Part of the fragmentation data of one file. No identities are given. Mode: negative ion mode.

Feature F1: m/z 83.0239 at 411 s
81.0329;16.2 83.0240;100.0

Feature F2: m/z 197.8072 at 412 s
126.9037;5.4 160.8415;39.9 162.8374;100.0 197.8066;50.1

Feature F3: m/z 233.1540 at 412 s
59.0127;10.5 188.9853;0.6 233.1554;100.0

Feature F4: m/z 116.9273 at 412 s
99.9248;15.5 100.9254;0.8 116.9270;100.0

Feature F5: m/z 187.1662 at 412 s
186.1593;1.0 187.1254;0.5 187.1666;100.0 187.2051;0.7

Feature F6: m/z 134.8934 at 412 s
92.0246;2.7 99.9246;2.3 134.8941;100.0

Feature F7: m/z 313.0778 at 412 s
59.0126;2.4 74.9894;19.0 91.0209;100.0 93.0000;7.6 223.0260;2.9
251.2392;15.4 295.2257;22.9

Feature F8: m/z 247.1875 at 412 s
59.0125;3.2 184.0020;4.1 187.1665;37.8 188.1684;2.9 220.1682;100.0

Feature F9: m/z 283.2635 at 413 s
283.1906;0.6 283.2622;100.0 283.3390;0.6

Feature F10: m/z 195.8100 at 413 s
88.0135;2.1 88.0473;2.3 89.0202;4.3 112.0136;2.9 113.0195;6.2
114.0260;4.5 130.9916;5.8 158.8454;2.1 160.8414;100.0 195.8087;33.5

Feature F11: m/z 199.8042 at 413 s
59.0126;3.9 61.9870;2.7 84.0081;4.9 87.0075;2.3 97.9306;2.4
116.9268;3.4 139.9415;3.3 154.9886;2.1 156.8925;2.1 162.8372;100.0
163.8389;4.8 164.8341;91.5 199.8044;69.7

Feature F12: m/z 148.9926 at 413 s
74.9894;35.2 84.0083;100.0 85.0115;6.9 93.0000;14.7 121.0278;16.9
134.0224;16.9

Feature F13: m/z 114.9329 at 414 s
59.0128;0.6 71.0125;1.4 71.0492;1.0 97.9306;15.1 99.9246;1.0
114.9331;100.0

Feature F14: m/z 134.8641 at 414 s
92.0238;26.9 99.9247;31.5 134.8641;100.0

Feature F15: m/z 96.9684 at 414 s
78.9577;100.0 96.9681;19.8

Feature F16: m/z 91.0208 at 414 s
59.9663;5.9 65.0135;4.1 74.9894;100.0 75.9606;2.3 75.9889;2.6
91.0209;21.3

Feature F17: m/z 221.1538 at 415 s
221.1040;0.5 221.1534;100.0 221.2029;0.5

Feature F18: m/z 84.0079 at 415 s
51.4105;3.8 53.6665;3.7 60.5427;3.2 76.6527;3.4 77.4931;4.1
84.0076;100.0

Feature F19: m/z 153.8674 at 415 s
59.0128;1.7 96.9590;0.6 153.8677;100.0

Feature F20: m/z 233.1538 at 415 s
59.0128;3.2 233.1554;100.0

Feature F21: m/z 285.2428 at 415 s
71.0646;8.1 71.0697;6.7 221.1535;17.7 285.2430;100.0

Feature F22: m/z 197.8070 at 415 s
126.9036;8.1 160.8414;38.1 162.8373;100.0 197.8065;49.3

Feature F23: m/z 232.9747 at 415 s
59.0128;100.0

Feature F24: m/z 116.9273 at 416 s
99.9249;15.2 100.9243;0.8 116.9271;100.0

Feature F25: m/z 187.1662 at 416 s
125.0956;0.9 187.1666;100.0

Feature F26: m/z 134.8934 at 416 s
92.0238;1.6 99.9247;2.5 134.8927;100.0

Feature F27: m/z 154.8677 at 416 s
59.0128;27.6 68.0132;2.8 96.9590;4.5 118.8978;3.2 154.8683;100.0

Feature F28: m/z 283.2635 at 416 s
283.1906;0.6 283.2622;100.0 283.3390;0.6

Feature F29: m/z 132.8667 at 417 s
71.0125;1.4 87.0441;0.8 97.9306;1.4 107.0355;1.6 115.0021;2.3
115.9196;0.8 132.8672;100.0

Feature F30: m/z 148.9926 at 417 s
74.9894;29.5 84.0082;100.0 85.0115;5.9 93.0000;10.7 99.0714;4.6
121.0278;18.7 134.0224;15.4

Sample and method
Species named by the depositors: Rattus norvegicus
MS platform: Thermo Q Exactive HF-X Orbitrap
Method: negative ion mode, reversed phase HSS T3
Sample: chromatography: Reversed phase; ACQUITY UPLC HSS T3 (100 x 2.1mm,1.8um); material: Rat H9C2 cell line
Dataset: The metabolic effects of succinylation and desuccinylation of HADHB at lysine 292
